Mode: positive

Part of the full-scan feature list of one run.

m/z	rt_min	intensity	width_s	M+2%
672.297	11.04	1.2e2	8	-
353.263	11.04	6.1e1	25	-
705.287	11.04	5.7e1	10	-
186.979	11.05	6.6e1	23	-
707.383	11.14	8.1e1	4	-
599.405	11.15	5.5e1	13	-
478.285	11.15	1.4e2	21	-
555.358	11.15	5.9e1	9	-
527.323	11.16	8.0e1	8	-
689.379	11.17	1.3e2	36	-
447.266	11.17	9.6e1	33	-
545.333	11.17	6.1e1	4	-
672.308	11.18	1.1e2	5	-
447.263	11.18	1.0e2	7	-
529.341	11.18	9.9e1	36	-
511.331	11.18	5.9e1	13	-
747.386	11.19	8.5e1	13	-
383.149	11.19	5.7e1	37	-
742.429	11.19	5.3e1	20	-
140.993	11.20	8.1e1	6	-
382.151	11.21	9.4e1	20	-
545.342	11.21	6.8e1	8	-
690.376	11.21	6.5e1	4	-
177.054	11.21	6.4e1	5	-
477.193	11.21	5.3e1	3	-
147.932	11.22	9.0e1	49	-
631.406	11.23	4.9e1	8	-
521.332	11.24	7.2e1	17	-
408.257	11.25	5.3e1	9	-
672.302	11.26	9.6e1	5	-
477.187	11.26	5.2e1	4	-
613.409	11.27	5.3e1	3	-
391.268	11.28	5.6e1	26	-
177.052	11.31	6.6e1	29	-
674.286	11.31	5.4e1	34	-
140.993	11.32	7.9e1	8	-
243.882	11.32	8.0e1	2	-
763.345	11.32	4.8e1	10	-
457.673	11.35	6.3e1	12	-
673.288	11.36	1.1e2	12	-
511.331	11.37	5.7e1	11	-
139.986	11.37	7.6e1	68	-
475.297	11.37	4.8e1	10	-
761.391	11.38	6.6e1	5	-
527.330	11.40	1.3e2	22	-
545.338	11.40	9.4e1	14	-
398.160	11.40	5.9e1	12	-
690.380	11.42	5.6e1	6	-
140.989	11.43	8.5e1	4	-
701.309	11.43	7.9e1	16	-
761.403	11.43	5.2e1	7	-
599.404	11.44	7.8e1	19	-
521.327	11.46	5.4e1	3	-
477.187	11.46	5.1e1	10	-
672.303	11.47	8.5e1	12	-
529.346	11.48	8.5e1	10	-
186.979	11.48	6.5e1	36	-
545.346	11.48	7.5e1	8	-
669.268	11.48	5.5e1	4	-
397.376	11.49	6.4e1	28	-
425.191	11.51	5.3e1	11	-
555.361	11.53	5.3e1	10	-
614.403	11.54	5.2e1	14	-
147.933	11.55	9.4e1	8	-
669.280	11.55	5.2e1	8	-
243.881	11.56	9.1e1	19	-
397.373	11.59	6.0e1	3	-
521.213	11.59	5.0e1	14	-
382.152	11.60	6.3e1	13	-
761.394	11.60	6.0e1	9	-
631.406	11.61	6.4e1	21	-
633.399	11.61	5.2e1	9	-
520.224	11.62	5.1e1	15	-
545.340	11.63	7.9e1	11	-
707.398	11.63	6.2e1	7	-
614.413	11.63	5.6e1	6	-
849.435	11.63	4.8e1	2	-
489.260	11.64	5.3e1	7	-
742.434	11.64	4.9e1	13	-
747.388	11.65	6.8e1	8	-
641.439	11.65	6.0e1	4	-
649.398	11.65	5.5e1	36	-
520.331	11.68	1.0e2	5	-
489.248	11.68	4.8e1	11	-
101.506	11.69	9.6e1	520	-
177.052	11.70	7.4e1	44	-
140.993	11.71	8.2e1	4	-
583.412	11.75	4.9e1	3	-
545.336	11.75	5.0e1	11	-
520.223	11.76	5.5e1	22	-
140.950	11.77	5.5e1	18	-
527.321	11.78	7.0e1	10	-
397.374	11.78	6.6e1	6	-
398.162	11.78	5.0e1	12	-
426.183	11.79	5.1e1	12	-
689.260	11.79	4.8e1	3	-
641.428	11.81	7.0e1	19	-
701.308	11.81	6.9e1	11	-
583.408	11.81	5.8e1	8	-
850.448	11.81	6.5e1	4	-
757.433	11.83	7.2e1	5	-
815.439	11.83	6.0e1	8	-
243.883	11.84	9.3e1	14	-
761.421	11.84	8.7e1	5	-
600.419	11.84	6.1e1	10	-
693.378	11.84	4.8e1	7	-
140.995	11.85	7.8e1	13	-
677.388	11.85	7.1e1	10	-
757.444	11.86	8.6e1	19	-
454.286	11.87	1.5e2	20	-
865.416	11.87	7.5e1	8	-
397.376	11.87	6.6e1	28	-
665.392	11.87	5.1e1	17	-
853.423	11.87	5.0e1	6	-
719.286	11.88	5.7e1	3	-
469.270	11.88	5.2e1	12	-
599.418	11.89	1.4e2	35	-
533.342	11.89	5.3e1	15	-
758.445	11.89	4.8e1	15	-
639.283	11.90	5.1e1	3	-
426.187	11.90	5.0e1	11	-
501.343	11.91	9.4e1	9	56
701.295	11.91	7.8e1	5	-
428.202	11.91	7.5e1	32	-
833.456	11.92	1.1e2	13	-
819.474	11.92	7.3e1	20	-
659.394	11.92	7.0e1	21	-
416.182	11.92	7.0e1	39	-
832.445	11.92	5.3e1	7	-
533.355	11.92	7.0e1	4	-
703.292	11.92	6.2e1	6	-
847.438	11.93	7.7e1	7	-
522.242	11.93	7.0e1	9	-
417.188	11.93	5.8e1	9	-
600.426	11.93	5.8e1	8	-
851.427	11.93	5.2e1	5	-
186.977	11.93	4.9e1	4	-
849.452	11.94	1.5e2	6	-
427.201	11.94	1.3e2	35	-
464.199	11.94	5.2e1	12	-
483.246	11.94	4.9e1	6	-
154.966	11.94	4.9e1	26	-
277.177	11.95	9.3e1	22	-
617.422	11.96	5.1e1	8	-
186.979	11.97	5.7e1	8	-
847.456	11.98	8.5e1	5	-
866.420	11.98	4.8e1	9	-
844.494	11.99	1.2e2	13	-
701.286	11.99	5.3e1	3	-
817.472	11.99	5.0e1	13	-
832.441	12.00	6.6e1	4	-
656.263	12.00	5.0e1	5	-
719.284	12.00	4.9e1	3	-
689.279	12.01	1.5e2	8	-
531.328	12.01	6.2e1	14	-
441.194	12.01	4.8e1	6	-
595.393	12.02	7.0e1	8	-
417.183	12.02	6.1e1	23	-
616.425	12.02	5.7e1	5	-
469.271	12.02	5.0e1	7	-
615.408	12.03	1.1e2	11	-
776.454	12.03	1.0e2	17	-
182.960	12.03	9.2e1	69	-
717.410	12.03	7.4e1	11	-
673.279	12.04	1.9e2	8	-
850.449	12.04	1.4e2	19	-
831.434	12.04	1.2e2	14	-
475.298	12.04	9.6e1	33	-
703.287	12.04	7.7e1	6	-
815.451	12.04	6.3e1	19	-
835.463	12.04	6.1e1	8	-
631.406	12.05	7.2e1	13	-
810.466	12.05	5.3e1	3	-
793.458	12.06	8.1e1	30	-
759.449	12.06	6.2e1	24	-
555.360	12.06	5.9e1	10	-
792.455	12.06	5.9e1	13	-
791.437	12.07	1.2e2	5	-
828.499	12.07	1.0e2	18	-
475.303	12.07	9.2e1	7	-
829.485	12.07	7.5e1	5	-
893.468	12.07	5.6e1	5	-
677.385	12.08	1.1e2	7	-
705.270	12.08	8.7e1	10	-
809.441	12.08	7.1e1	3	-
427.703	12.08	6.8e1	17	-
637.354	12.08	6.7e1	8	-
866.434	12.08	6.4e1	8	-
630.404	12.08	5.0e1	19	-
833.452	12.08	1.6e2	15	-
773.437	12.08	9.0e1	26	-
522.745	12.08	5.6e1	28	-
844.499	12.09	2.0e2	24	-
864.455	12.09	4.8e1	8	-
858.513	12.10	9.3e1	14	-
501.338	12.10	8.6e1	12	-
659.380	12.10	7.6e1	7	-
627.455	12.10	6.5e1	5	-
829.511	12.10	5.9e1	4	-
536.239	12.10	5.3e1	17	-
